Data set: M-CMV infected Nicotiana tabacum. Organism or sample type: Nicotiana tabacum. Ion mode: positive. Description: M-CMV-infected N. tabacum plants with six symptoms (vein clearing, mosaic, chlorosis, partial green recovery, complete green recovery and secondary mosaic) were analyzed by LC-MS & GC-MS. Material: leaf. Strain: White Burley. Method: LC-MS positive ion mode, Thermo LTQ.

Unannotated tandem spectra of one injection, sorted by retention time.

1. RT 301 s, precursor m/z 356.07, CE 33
161.04 <6.8>; 195.09 <12.2>; 197.08 <100.0>
217.04 <2.9>; 285.44 <3.3>; 303.27 <15.1>
320.41 <4.6>; 321.34 <21.9>; 323.31 <3.6>
338.01 <73.0>

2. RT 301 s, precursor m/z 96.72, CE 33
95.89 <100.0>; 96.90 <26.8>

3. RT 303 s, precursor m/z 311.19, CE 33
237.15 <29.9>; 255.14 <44.9>; 293.17 <100.0>

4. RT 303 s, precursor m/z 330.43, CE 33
102.02 <4.0>; 105.96 <5.4>; 286.47 <5.3>
294.15 <2.7>; 312.38 <100.0>; 313.41 <22.1>

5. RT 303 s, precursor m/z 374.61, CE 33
312.39 <100.0>; 313.43 <20.4>; 356.52 <11.4>
357.47 <2.9>

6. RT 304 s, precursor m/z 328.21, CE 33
257.25 <4.1>; 275.34 <69.5>; 293.06 <100.0>
310.40 <5.2>

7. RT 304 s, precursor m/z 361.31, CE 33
219.08 <100.0>; 220.25 <12.2>; 227.12 <3.3>
289.31 <2.6>; 293.34 <3.2>; 315.42 <3.8>
325.24 <5.3>; 342.26 <4.3>; 343.33 <62.5>
344.36 <10.5>

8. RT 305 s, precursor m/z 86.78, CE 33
85.93 <35.9>; 86.88 <100.0>

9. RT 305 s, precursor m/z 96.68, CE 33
95.83 <100.0>; 96.92 <29.5>

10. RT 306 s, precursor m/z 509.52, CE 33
328.34 <3.6>; 347.37 <6.5>; 383.35 <100.0>
384.36 <15.9>; 389.47 <2.8>; 491.52 <12.3>
492.50 <3.4>

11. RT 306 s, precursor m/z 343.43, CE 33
189.08 <20.8>; 220.26 <8.2>; 245.13 <4.6>
259.19 <10.7>; 275.35 <4.9>; 284.48 <11.6>
307.23 <16.1>; 311.24 <7.4>; 325.27 <100.0>
326.33 <22.9>

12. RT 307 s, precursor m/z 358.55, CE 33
106.01 <3.8>; 189.93 <4.1>; 296.39 <7.2>
313.27 <3.2>; 314.34 <6.2>; 327.33 <2.4>
339.56 <3.4>; 340.53 <100.0>; 341.55 <26.0>

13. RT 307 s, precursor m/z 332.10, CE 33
149.01 <13.3>; 313.31 <2.0>; 314.95 <100.0>

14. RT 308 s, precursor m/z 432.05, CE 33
295.05 <2.2>; 415.21 <100.0>

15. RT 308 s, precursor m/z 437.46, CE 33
209.21 <3.5>; 243.12 <3.4>; 259.29 <3.1>
285.27 <2.8>; 303.28 <100.0>; 304.34 <13.8>
377.28 <3.3>; 407.34 <7.7>; 418.40 <3.4>
419.07 <16.2>

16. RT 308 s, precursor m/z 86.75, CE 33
68.97 <0.4>; 86.85 <100.0>

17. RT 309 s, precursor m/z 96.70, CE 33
95.79 <100.0>; 96.94 <29.2>

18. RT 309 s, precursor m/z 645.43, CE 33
381.36 <3.3>; 395.38 <2.5>; 483.35 <100.0>
484.34 <20.7>

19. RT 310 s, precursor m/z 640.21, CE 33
239.14 <2.9>; 253.13 <7.8>; 340.97 <13.7>
355.05 <10.2>; 441.72 <2.5>; 442.47 <26.8>
443.10 <100.0>; 478.22 <5.2>

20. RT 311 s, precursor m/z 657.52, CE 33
393.23 <5.0>; 495.36 <100.0>; 496.48 <21.1>

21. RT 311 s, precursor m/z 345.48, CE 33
219.29 <4.4>; 247.24 <12.3>; 271.20 <4.1>
284.47 <5.3>; 287.43 <3.7>; 303.39 <4.2>
309.30 <10.1>; 326.37 <10.1>; 327.35 <100.0>
328.44 <19.0>

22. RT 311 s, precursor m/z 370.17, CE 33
161.17 <6.0>; 195.10 <6.7>; 197.16 <48.4>
285.38 <7.1>; 303.15 <100.0>; 321.26 <8.1>
334.62 <4.9>; 337.40 <8.4>; 338.23 <11.5>
351.20 <3.1>

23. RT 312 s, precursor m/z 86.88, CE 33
85.94 <9.9>; 86.87 <100.0>

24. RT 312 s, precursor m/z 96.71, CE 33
95.87 <100.0>; 97.01 <25.2>

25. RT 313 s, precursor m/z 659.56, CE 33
395.42 <7.4>; 497.39 <100.0>; 498.38 <23.1>
557.35 <2.3>

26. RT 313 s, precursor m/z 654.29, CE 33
253.04 <10.8>; 354.53 <4.9>; 355.15 <16.3>
456.33 <22.1>; 457.07 <100.0>; 492.40 <3.8>

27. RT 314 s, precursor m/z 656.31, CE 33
253.09 <9.4>; 254.15 <3.7>; 354.92 <22.4>
355.89 <10.6>; 456.53 <23.4>; 457.14 <89.9>
458.00 <100.0>; 492.11 <3.9>; 493.32 <3.8>

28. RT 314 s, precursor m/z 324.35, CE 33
99.86 <25.0>; 112.97 <7.6>; 221.28 <8.9>
244.19 <8.1>; 280.32 <7.6>; 286.35 <7.0>
287.29 <19.4>; 288.36 <18.3>; 305.49 <37.5>
306.44 <100.0>

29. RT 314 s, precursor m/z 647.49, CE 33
306.46 <2.3>; 323.35 <7.6>; 324.41 <100.0>
325.48 <2.9>

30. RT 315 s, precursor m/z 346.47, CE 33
153.39 <16.8>; 241.67 <10.3>; 242.49 <25.6>
283.28 <16.3>; 310.40 <23.9>; 313.19 <13.5>
315.53 <19.8>; 327.22 <56.0>; 328.44 <58.6>
329.19 <100.0>

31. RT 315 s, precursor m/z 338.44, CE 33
212.12 <5.8>; 226.16 <5.2>; 240.26 <6.9>
254.22 <5.6>; 268.28 <6.8>; 282.34 <5.9>
303.42 <68.5>; 304.43 <7.3>; 321.36 <100.0>
322.39 <10.7>

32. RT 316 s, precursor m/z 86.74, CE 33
85.96 <7.6>; 86.90 <100.0>

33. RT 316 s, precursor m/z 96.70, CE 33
68.99 <0.3>; 78.99 <0.8>; 96.84 <100.0>

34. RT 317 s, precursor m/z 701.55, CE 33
395.30 <10.1>; 497.44 <100.0>; 498.44 <23.5>
599.42 <3.7>; 683.46 <3.5>

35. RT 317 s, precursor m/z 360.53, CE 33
163.01 <10.0>; 297.22 <5.5>; 299.31 <2.5>
301.38 <5.6>; 313.27 <3.0>; 325.44 <2.7>
327.30 <4.5>; 341.44 <20.4>; 342.23 <11.3>
342.97 <100.0>

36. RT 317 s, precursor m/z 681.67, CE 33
219.15 <2.0>; 257.15 <4.0>; 467.44 <28.2>
468.45 <7.8>; 469.50 <100.0>; 470.47 <25.7>
663.66 <11.2>; 664.79 <3.5>

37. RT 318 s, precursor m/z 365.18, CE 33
243.11 <100.0>; 244.28 <9.3>; 297.12 <2.3>
315.03 <3.5>; 319.38 <7.7>; 320.60 <2.5>
329.45 <3.5>; 332.36 <6.6>; 333.42 <6.5>
347.49 <6.8>

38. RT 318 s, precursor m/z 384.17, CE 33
195.12 <19.9>; 197.15 <100.0>; 303.39 <93.2>
315.24 <17.6>; 321.32 <18.9>; 338.24 <40.9>
351.26 <48.6>; 352.32 <20.3>; 365.39 <29.5>
366.63 <17.5>

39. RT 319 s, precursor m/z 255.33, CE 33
129.99 <100.0>; 131.09 <5.9>; 155.98 <10.8>

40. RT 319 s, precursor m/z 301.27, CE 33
170.94 <10.9>; 245.16 <100.0>; 246.19 <8.8>
255.38 <6.8>; 256.51 <2.4>; 283.18 <7.9>

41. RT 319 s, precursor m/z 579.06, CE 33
301.15 <100.0>

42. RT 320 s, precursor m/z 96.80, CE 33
95.82 <100.0>; 97.00 <61.7>

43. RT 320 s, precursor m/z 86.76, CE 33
85.98 <5.2>; 86.92 <100.0>

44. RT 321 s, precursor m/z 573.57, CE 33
293.32 <68.7>; 294.26 <100.0>; 295.28 <59.0>
301.37 <48.5>; 437.28 <21.4>; 505.26 <18.9>
537.72 <31.4>; 538.80 <24.5>; 555.34 <27.5>
556.54 <20.2>

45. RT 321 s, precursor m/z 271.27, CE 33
149.20 <8.4>; 161.06 <11.1>; 173.14 <8.7>
174.97 <12.7>; 187.14 <11.8>; 201.03 <23.9>
215.29 <23.9>; 229.16 <13.6>; 253.21 <100.0>
271.10 <65.9>

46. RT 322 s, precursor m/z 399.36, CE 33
199.01 <28.4>; 299.28 <100.0>; 300.26 <5.8>

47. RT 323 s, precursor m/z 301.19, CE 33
170.89 <2.7>; 241.26 <4.2>; 245.07 <32.4>
246.20 <5.5>; 255.18 <3.6>; 265.14 <3.1>
269.13 <3.2>; 282.20 <100.0>; 283.22 <54.3>
284.30 <6.5>

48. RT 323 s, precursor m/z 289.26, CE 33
133.06 <3.6>; 135.10 <3.2>; 161.09 <2.9>
201.28 <3.1>; 205.10 <2.5>; 215.26 <4.7>
229.19 <3.8>; 231.28 <18.4>; 245.26 <6.3>
271.17 <100.0>

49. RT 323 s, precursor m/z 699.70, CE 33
365.32 <5.5>; 421.31 <2.8>; 537.50 <100.0>
538.54 <26.8>

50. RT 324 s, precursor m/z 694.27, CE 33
353.40 <29.4>; 451.36 <8.5>; 467.49 <16.0>
469.47 <18.4>; 483.73 <12.8>; 497.46 <20.6>
499.64 <11.4>; 514.94 <9.9>; 659.52 <15.0>
663.67 <100.0>

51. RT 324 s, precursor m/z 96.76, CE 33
95.82 <100.0>; 96.96 <35.0>

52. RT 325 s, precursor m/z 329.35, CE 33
311.32 <100.0>; 312.40 <19.6>

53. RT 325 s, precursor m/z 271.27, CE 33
147.04 <40.1>; 149.06 <31.0>; 158.97 <24.3>
161.10 <38.1>; 163.08 <22.9>; 173.04 <36.4>
187.25 <38.6>; 201.05 <53.3>; 215.15 <100.0>
229.12 <44.9>

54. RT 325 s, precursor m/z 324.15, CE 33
99.94 <10.5>; 271.28 <15.9>; 277.32 <9.5>
287.25 <19.9>; 288.39 <18.1>; 291.12 <56.0>
305.25 <73.3>; 306.45 <100.0>; 307.47 <13.7>
308.62 <10.2>

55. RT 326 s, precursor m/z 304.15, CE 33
110.97 <2.2>; 199.02 <21.6>; 286.29 <10.9>
286.93 <100.0>

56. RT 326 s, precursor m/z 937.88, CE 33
405.31 <2.8>; 497.48 <3.2>; 519.44 <7.7>
520.39 <2.3>; 659.54 <58.1>; 660.57 <16.6>
681.59 <100.0>; 682.58 <27.3>; 775.80 <9.0>
776.85 <3.6>

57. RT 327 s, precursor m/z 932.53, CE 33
287.09 <28.1>; 313.35 <28.8>; 335.30 <25.5>
573.70 <52.7>; 591.46 <100.0>; 593.49 <25.3>
652.62 <21.9>; 653.48 <63.8>; 654.38 <24.4>
862.69 <33.7>

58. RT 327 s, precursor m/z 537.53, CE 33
184.90 <30.8>; 203.05 <96.7>; 259.22 <95.6>
281.16 <37.7>; 357.60 <13.8>; 375.38 <100.0>
376.39 <10.9>; 503.18 <16.5>; 519.30 <67.2>
520.47 <28.2>

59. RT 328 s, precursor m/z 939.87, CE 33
497.50 <2.8>; 519.65 <5.0>; 659.66 <46.3>
660.65 <24.9>; 661.63 <5.5>; 681.47 <100.0>
682.55 <53.2>; 683.54 <12.2>; 775.65 <7.4>
776.72 <6.9>

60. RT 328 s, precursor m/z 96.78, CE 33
95.92 <100.0>; 96.86 <16.1>

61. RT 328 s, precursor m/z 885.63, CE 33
547.56 <53.4>; 548.52 <11.9>; 575.45 <4.2>
579.45 <4.3>; 607.49 <100.0>; 608.50 <23.7>
853.61 <10.4>; 854.69 <3.6>; 857.77 <15.4>
858.78 <6.2>

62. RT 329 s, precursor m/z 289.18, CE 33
133.09 <5.2>; 135.15 <5.8>; 161.09 <5.3>
201.10 <5.6>; 205.21 <4.4>; 215.31 <9.1>
229.30 <3.9>; 231.31 <22.1>; 245.24 <10.3>
271.32 <100.0>

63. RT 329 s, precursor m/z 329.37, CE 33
237.32 <2.7>; 282.45 <9.4>; 296.64 <5.6>
297.31 <2.3>; 311.17 <100.0>; 312.33 <20.1>

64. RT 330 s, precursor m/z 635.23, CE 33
329.31 <100.0>; 616.71 <4.6>

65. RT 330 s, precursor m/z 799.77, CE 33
519.45 <100.0>; 520.44 <22.2>; 521.46 <94.9>
522.55 <21.1>

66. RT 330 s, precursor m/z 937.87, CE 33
405.28 <2.3>; 497.55 <3.0>; 519.56 <5.7>
659.55 <39.9>; 660.50 <11.9>; 681.59 <100.0>
682.60 <28.4>; 775.80 <9.4>; 776.81 <3.2>

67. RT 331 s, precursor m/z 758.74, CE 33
281.07 <39.5>; 453.42 <24.4>; 478.75 <38.7>
481.25 <40.7>; 491.21 <54.1>; 496.39 <28.9>
502.39 <100.0>; 519.55 <74.8>; 716.87 <22.1>
739.29 <43.8>

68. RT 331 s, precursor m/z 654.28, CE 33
637.44 <100.0>

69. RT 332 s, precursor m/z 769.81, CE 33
491.44 <100.0>; 492.54 <19.2>; 519.47 <43.0>
520.50 <9.0>

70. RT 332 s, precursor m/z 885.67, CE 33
547.40 <59.0>; 548.43 <14.5>; 575.46 <3.6>
579.61 <5.7>; 606.78 <12.7>; 607.42 <100.0>
608.42 <25.2>; 857.85 <18.4>; 858.86 <7.7>

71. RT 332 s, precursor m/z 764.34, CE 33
307.34 <3.1>; 309.37 <2.7>; 335.34 <4.5>
475.58 <3.4>; 493.58 <4.5>; 567.66 <16.1>
585.68 <100.0>; 729.66 <4.9>; 733.53 <2.4>

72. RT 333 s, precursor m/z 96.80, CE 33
95.97 <100.0>; 97.00 <13.5>

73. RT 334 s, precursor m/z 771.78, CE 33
491.46 <100.0>; 492.44 <53.3>; 493.49 <9.0>
519.46 <39.1>; 520.52 <21.4>; 521.49 <4.2>

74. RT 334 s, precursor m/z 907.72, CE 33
553.36 <100.0>; 554.40 <29.8>; 597.18 <2.2>
628.64 <4.7>; 629.47 <14.7>; 630.43 <4.1>

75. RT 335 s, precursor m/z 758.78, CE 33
281.18 <100.0>; 282.31 <19.9>; 299.08 <17.1>
341.08 <20.1>; 429.25 <36.1>; 481.43 <23.2>
502.56 <15.2>; 503.30 <43.5>; 504.15 <19.6>
519.59 <13.4>

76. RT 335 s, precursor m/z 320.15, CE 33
151.12 <70.1>; 203.22 <28.2>; 250.93 <27.9>
256.10 <52.1>; 257.31 <44.7>; 287.34 <43.8>
301.34 <100.0>; 302.24 <69.8>; 303.28 <71.7>
304.50 <28.2>

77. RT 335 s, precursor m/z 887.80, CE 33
547.47 <40.1>; 548.43 <17.2>; 549.46 <3.6>
575.50 <2.7>; 579.39 <3.0>; 607.48 <100.0>
608.51 <35.7>; 609.50 <11.4>; 857.83 <15.1>
858.90 <8.3>

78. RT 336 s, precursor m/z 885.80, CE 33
547.54 <51.5>; 548.53 <13.7>; 575.48 <3.1>
579.46 <4.6>; 607.44 <100.0>; 608.43 <26.1>
857.85 <14.6>; 858.85 <8.9>

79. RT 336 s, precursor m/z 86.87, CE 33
85.93 <4.3>; 86.90 <100.0>

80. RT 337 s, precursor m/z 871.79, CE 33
533.51 <57.2>; 534.49 <16.3>; 592.70 <23.3>
593.59 <100.0>; 594.52 <28.4>

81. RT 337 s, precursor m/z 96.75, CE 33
95.90 <100.0>; 96.98 <19.5>

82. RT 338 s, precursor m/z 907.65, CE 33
553.46 <100.0>; 554.45 <31.9>; 597.20 <2.7>
628.35 <3.4>; 629.42 <16.1>; 630.35 <4.1>

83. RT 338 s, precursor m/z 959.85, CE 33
405.30 <2.1>; 519.53 <8.1>; 681.61 <100.0>
682.63 <25.4>; 797.70 <6.3>; 798.72 <2.5>

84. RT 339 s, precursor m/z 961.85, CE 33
519.55 <5.0>; 681.54 <100.0>; 682.58 <36.5>
683.61 <8.6>; 797.64 <4.8>; 798.76 <3.1>

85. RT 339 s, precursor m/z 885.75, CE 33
547.41 <48.8>; 548.48 <14.9>; 575.49 <2.6>
579.57 <4.8>; 607.39 <100.0>; 608.46 <27.3>
857.86 <15.0>; 858.91 <7.5>

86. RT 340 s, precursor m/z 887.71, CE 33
547.50 <39.3>; 548.49 <17.6>; 549.63 <3.2>
575.53 <2.9>; 591.45 <4.1>; 607.51 <100.0>
608.50 <33.2>; 609.54 <11.4>; 857.80 <14.0>
858.74 <8.1>

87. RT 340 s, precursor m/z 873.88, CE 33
533.58 <44.5>; 534.55 <16.8>; 535.54 <3.3>
592.42 <13.2>; 593.46 <100.0>; 594.46 <36.2>
595.46 <7.6>

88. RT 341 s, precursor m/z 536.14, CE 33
221.18 <2.2>; 281.20 <87.8>; 297.15 <2.5>
298.74 <40.3>; 415.27 <4.7>; 462.51 <5.3>
463.52 <7.3>; 478.54 <2.9>; 503.12 <72.9>
518.97 <100.0>

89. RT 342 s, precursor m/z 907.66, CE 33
553.45 <100.0>; 554.47 <29.5>; 597.16 <2.4>
628.53 <4.2>; 629.43 <16.1>; 630.48 <4.5>
871.51 <2.2>

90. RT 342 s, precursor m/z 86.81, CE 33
86.06 <5.5>; 86.90 <100.0>

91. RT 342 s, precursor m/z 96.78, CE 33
95.87 <100.0>; 96.87 <15.7>

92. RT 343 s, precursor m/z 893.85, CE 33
539.37 <100.0>; 540.39 <28.6>; 614.52 <4.0>
615.35 <7.1>

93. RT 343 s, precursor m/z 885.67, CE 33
547.42 <50.4>; 548.47 <12.6>; 575.40 <2.6>
579.54 <4.2>; 607.32 <100.0>; 608.52 <23.6>
857.85 <15.7>; 858.89 <7.0>

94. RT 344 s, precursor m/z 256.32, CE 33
87.98 <100.0>; 96.91 <12.6>; 101.99 <88.7>
116.03 <51.2>; 130.01 <27.8>; 158.10 <15.9>
172.13 <24.1>; 186.18 <19.6>; 200.13 <22.3>
214.17 <12.5>

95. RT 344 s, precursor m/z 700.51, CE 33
269.25 <5.6>; 339.37 <4.1>; 357.40 <38.0>
358.55 <9.9>; 375.17 <8.3>; 429.43 <87.2>
430.52 <19.0>; 681.30 <25.7>; 682.69 <17.7>
683.58 <100.0>

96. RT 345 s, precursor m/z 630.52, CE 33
333.55 <5.0>; 335.40 <20.3>; 337.54 <7.0>
503.54 <3.0>; 521.67 <3.7>; 595.70 <21.4>
613.68 <100.0>

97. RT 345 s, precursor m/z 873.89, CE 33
533.55 <44.7>; 534.55 <18.1>; 535.55 <4.3>
592.66 <16.8>; 593.54 <100.0>; 594.50 <35.3>
595.51 <7.9>

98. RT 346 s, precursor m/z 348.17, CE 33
331.22 <100.0>

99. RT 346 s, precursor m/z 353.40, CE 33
155.11 <100.0>; 306.25 <17.0>; 322.17 <51.4>
334.97 <46.6>

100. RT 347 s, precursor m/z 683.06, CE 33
369.42 <26.7>; 413.09 <100.0>; 425.29 <27.9>
519.45 <24.8>; 647.77 <24.2>; 649.71 <24.9>
651.76 <28.2>; 663.62 <17.3>; 664.80 <65.9>
665.68 <42.0>

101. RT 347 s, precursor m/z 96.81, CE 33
69.00 <0.9>; 96.78 <100.0>

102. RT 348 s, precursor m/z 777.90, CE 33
497.45 <40.0>; 498.59 <7.7>; 521.60 <100.0>
522.56 <20.6>

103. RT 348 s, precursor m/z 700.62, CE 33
357.29 <7.3>; 429.27 <15.9>; 681.44 <4.1>
683.46 <100.0>

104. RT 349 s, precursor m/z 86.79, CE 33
86.04 <5.6>; 86.93 <100.0>

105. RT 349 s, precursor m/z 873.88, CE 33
533.55 <43.8>; 534.55 <19.6>; 535.55 <5.3>
561.48 <2.1>; 592.38 <12.6>; 593.46 <100.0>
594.45 <41.7>; 595.42 <9.4>

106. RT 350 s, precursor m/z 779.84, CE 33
497.45 <100.0>; 498.43 <23.2>; 499.48 <2.2>
521.55 <59.6>; 522.59 <19.9>; 523.62 <40.6>
524.67 <8.8>; 595.64 <2.9>; 719.55 <11.9>
720.57 <3.3>

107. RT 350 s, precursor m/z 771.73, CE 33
491.54 <3.2>; 493.47 <100.0>; 494.53 <19.8>
519.44 <43.5>; 520.45 <11.1>; 521.53 <2.6>

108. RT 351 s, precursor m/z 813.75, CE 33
519.53 <100.0>; 520.56 <21.4>; 535.51 <65.8>
536.48 <15.1>; 703.63 <3.9>

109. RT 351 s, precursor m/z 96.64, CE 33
95.90 <100.0>; 96.92 <13.5>

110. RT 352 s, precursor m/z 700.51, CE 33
357.39 <4.8>; 429.37 <9.4>; 430.44 <2.0>
681.32 <3.2>; 683.36 <100.0>

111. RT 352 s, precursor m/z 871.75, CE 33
533.44 <53.6>; 534.42 <17.5>; 561.49 <2.3>
591.53 <3.4>; 592.80 <27.2>; 593.64 <100.0>
594.57 <27.2>

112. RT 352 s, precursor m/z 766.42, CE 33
309.28 <3.1>; 335.41 <4.1>; 482.39 <11.1>
510.58 <2.7>; 569.68 <17.8>; 587.56 <100.0>
593.76 <2.7>; 602.80 <3.2>; 731.51 <6.1>
749.31 <3.0>

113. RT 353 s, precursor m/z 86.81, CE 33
86.02 <4.4>; 86.96 <100.0>

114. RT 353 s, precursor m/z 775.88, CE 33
313.33 <2.5>; 339.59 <2.4>; 493.37 <47.4>
494.65 <12.5>; 495.49 <100.0>; 496.42 <25.6>
521.53 <49.3>; 522.53 <10.9>; 523.54 <17.0>
524.65 <3.7>

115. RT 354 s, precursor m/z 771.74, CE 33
337.44 <11.3>; 491.50 <100.0>; 492.58 <29.3>
493.49 <61.9>; 494.52 <14.9>; 519.55 <32.8>
521.53 <42.9>; 573.67 <44.0>; 574.71 <10.4>
591.69 <45.9>

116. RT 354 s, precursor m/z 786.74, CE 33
483.52 <51.7>; 484.58 <12.6>; 491.36 <100.0>
492.47 <23.2>; 507.46 <75.3>; 508.57 <18.0>
519.50 <41.5>; 520.58 <12.3>; 535.45 <37.2>
749.90 <29.1>

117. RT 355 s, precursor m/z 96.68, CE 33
95.88 <100.0>; 96.92 <15.4>

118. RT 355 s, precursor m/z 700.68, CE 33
682.91 <14.6>; 683.52 <100.0>
